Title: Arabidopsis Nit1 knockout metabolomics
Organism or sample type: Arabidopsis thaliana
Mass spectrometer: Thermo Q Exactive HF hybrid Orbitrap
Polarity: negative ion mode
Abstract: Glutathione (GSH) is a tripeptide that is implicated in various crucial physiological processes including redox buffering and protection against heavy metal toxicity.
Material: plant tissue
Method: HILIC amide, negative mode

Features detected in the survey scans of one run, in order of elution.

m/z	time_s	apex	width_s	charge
146.965	506	3.7e5	4	-
403.110	506	2.7e5	2	-
135.029	507	3.2e6	4	-
203.103	507	1.0e6	3	1
300.057	507	6.3e5	3	-
190.072	507	4.9e5	4	-
230.039	507	3.5e5	1	-
75.007	507	5.5e5	2	-
587.160	508	6.9e5	2	-
229.083	508	4.4e5	2	-
335.062	508	4.3e5	4	-
319.091	508	3.4e5	3	-
275.089	508	2.8e5	4	-
234.025	508	2.8e5	2	-
487.179	508	3.3e6	3	1
129.018	508	2.4e6	4	-
459.184	508	2.3e6	3	1
163.024	508	1.9e6	8	-
89.023	508	1.9e6	4	-
188.056	508	1.3e6	4	-
164.071	508	1.2e6	2	-
193.035	508	1.1e6	2	-
117.018	508	1.0e6	3	-
457.168	508	8.0e5	3	-
204.051	508	7.1e5	4	-
100.932	508	6.6e5	5	-
154.998	508	6.1e5	3	-
247.057	508	6.0e5	3	-
208.057	508	5.8e5	4	-
148.032	508	5.1e5	5	-
78.958	508	4.3e5	2	-
513.146	508	3.9e5	3	-
276.044	508	3.1e5	3	-
302.101	509	4.7e6	4	1
109.040	509	3.8e6	3	-
101.071	509	2.7e6	3	-
71.012	509	1.8e6	5	-
125.035	509	1.7e6	3	-
163.060	509	1.5e6	4	-
173.008	509	1.3e6	4	-
61.260	509	1.0e6	2	-
142.949	509	9.4e5	4	-
194.049	509	8.5e5	2	-
147.220	509	8.4e5	2	-
111.008	509	6.5e5	3	-
61.261	509	5.0e5	3	-
147.217	509	1.2e6	2	-
142.951	509	1.2e6	3	-
242.080	509	8.7e5	3	-
158.045	509	6.2e5	3	-
144.582	509	1.5e6	3	-
145.542	509	1.4e6	3	-
329.087	509	8.7e5	4	-
149.086	509	5.3e5	2	-
116.034	510	4.7e6	2	-
98.024	510	2.3e6	3	-
135.018	510	2.0e6	5	-
84.044	510	1.2e6	3	-
213.049	510	5.8e5	5	-
436.086	510	5.0e5	2	-
89.034	510	1.3e6	2	-
144.583	510	9.0e5	2	-
277.104	510	4.3e5	4	-
381.079	511	2.7e6	2	-
84.269	511	1.9e6	2	-
343.099	511	5.7e5	2	-
366.090	511	4.0e6	2	1
232.979	511	1.9e6	2	-
432.150	511	1.3e6	2	-
421.098	511	1.1e6	3	-
84.271	511	9.3e5	2	-
231.062	511	6.1e5	3	-
254.962	511	4.4e5	1	-
356.084	511	4.0e5	2	-
400.111	511	3.4e5	1	-
247.029	511	3.4e5	2	-
115.014	512	3.5e6	2	-
359.120	512	3.2e5	2	-
158.020	513	1.8e6	3	-
176.043	513	1.6e6	3	-
87.775	513	8.7e5	3	-
133.037	513	8.3e5	3	-
225.004	513	6.9e5	5	-
227.023	513	4.9e5	3	-
132.987	513	4.8e5	3	-
87.777	513	4.2e5	3	-
167.034	513	3.9e5	4	-
309.069	513	3.9e5	2	-
74.023	513	4.7e6	3	-
341.095	513	2.0e6	3	1
238.043	513	1.2e6	4	-
291.070	513	8.6e5	3	-
233.030	513	8.5e5	6	-
75.007	513	6.9e5	3	-
234.025	513	5.7e5	4	-
355.111	513	4.6e5	3	-
211.024	513	3.9e5	5	-
90.031	513	3.6e5	3	-
305.045	513	3.6e5	4	-
247.046	513	3.5e5	3	-
168.990	513	3.2e5	6	-
353.036	513	2.8e5	2	-
275.041	514	4.7e6	4	1
251.041	514	4.6e6	5	1
221.030	514	3.5e6	4	1
373.084	514	2.1e6	5	1
235.046	514	2.0e6	4	-
241.047	514	1.5e6	7	-
319.031	514	1.2e6	7	1
209.012	514	1.1e6	5	-
385.122	514	1.0e6	2	-
367.075	514	1.0e6	3	-
118.997	514	9.8e5	7	-
209.030	514	9.6e5	4	-
265.057	514	8.4e5	5	-
291.036	514	7.5e5	3	-
111.008	514	6.9e5	5	-
389.058	514	6.0e5	5	-
197.989	514	5.8e5	2	-
371.106	514	5.0e5	3	-
105.031	514	4.7e5	3	-
103.003	514	4.6e5	6	-
165.077	514	4.3e5	8	-
273.025	514	4.1e5	6	-
229.035	514	3.6e5	3	-
127.003	514	3.4e5	2	-
261.025	514	3.3e5	3	-
383.106	514	3.2e5	2	-
229.937	514	3.1e5	2	-
276.036	514	3.1e5	9	-
549.139	514	3.0e5	4	-
364.089	514	3.0e5	3	-
172.022	514	2.7e5	2	-
131.034	514	2.9e6	2	-
91.002	514	1.8e6	2	-
145.013	514	6.7e5	6	-
363.021	514	5.4e5	3	-
278.069	514	3.6e5	3	-
205.035	514	3.5e5	3	-
203.039	514	3.4e5	4	-
345.045	514	3.2e5	3	-
222.070	514	3.0e5	3	-
156.029	514	3.0e5	3	-
318.046	514	3.0e5	3	-
344.110	514	2.9e5	3	-
520.165	514	2.8e5	2	-
217.083	514	5.3e5	3	-
331.089	515	3.1e5	3	-
182.996	515	2.8e6	4	-
332.084	515	4.6e5	2	-
260.025	515	3.7e5	2	-
445.143	516	2.8e5	2	-
180.059	516	5.9e5	5	-
194.041	516	4.3e5	3	-
150.048	516	4.1e5	9	-
148.061	517	1.4e6	3	-
517.164	517	9.7e5	7	1
72.992	517	9.6e5	6	-
254.982	517	9.5e5	3	-
329.083	517	8.7e5	3	-
401.141	517	7.9e5	2	-
130.634	517	7.4e5	3	-
131.458	517	7.0e5	3	-
88.987	517	6.8e5	4	-
301.056	517	6.2e5	3	-
75.007	517	5.8e5	5	-
96.968	517	5.7e5	5	-
129.231	517	5.6e5	3	-
116.006	517	4.9e5	4	-
199.033	517	4.4e5	2	-
248.023	517	4.4e5	3	-
269.027	517	3.5e5	3	-
269.088	517	3.5e5	3	-
87.055	517	3.2e5	1	-
261.073	517	3.2e5	3	-
203.019	517	3.0e5	8	-
345.057	517	2.9e5	2	-
285.082	517	2.4e6	3	1
111.019	517	1.3e6	3	-
70.028	517	1.0e6	3	-
71.024	517	4.5e5	3	-
96.008	517	4.0e5	3	-
415.086	517	3.5e5	2	-
473.163	517	3.8e6	2	1
132.042	517	2.8e6	2	-
186.051	517	1.2e6	3	-
143.045	517	4.1e5	3	-
404.105	518	4.6e5	4	-
300.082	518	9.3e5	2	-
129.018	519	2.8e6	4	-
150.022	519	1.7e6	2	-
108.011	519	1.4e6	2	-
194.012	519	1.1e6	2	-
215.032	519	1.0e6	3	-
133.019	519	8.3e5	5	-
194.049	519	7.9e5	5	-
174.040	519	7.2e5	12	-
277.104	519	7.2e5	4	-
266.071	519	6.7e5	4	-
233.030	519	5.5e5	3	-
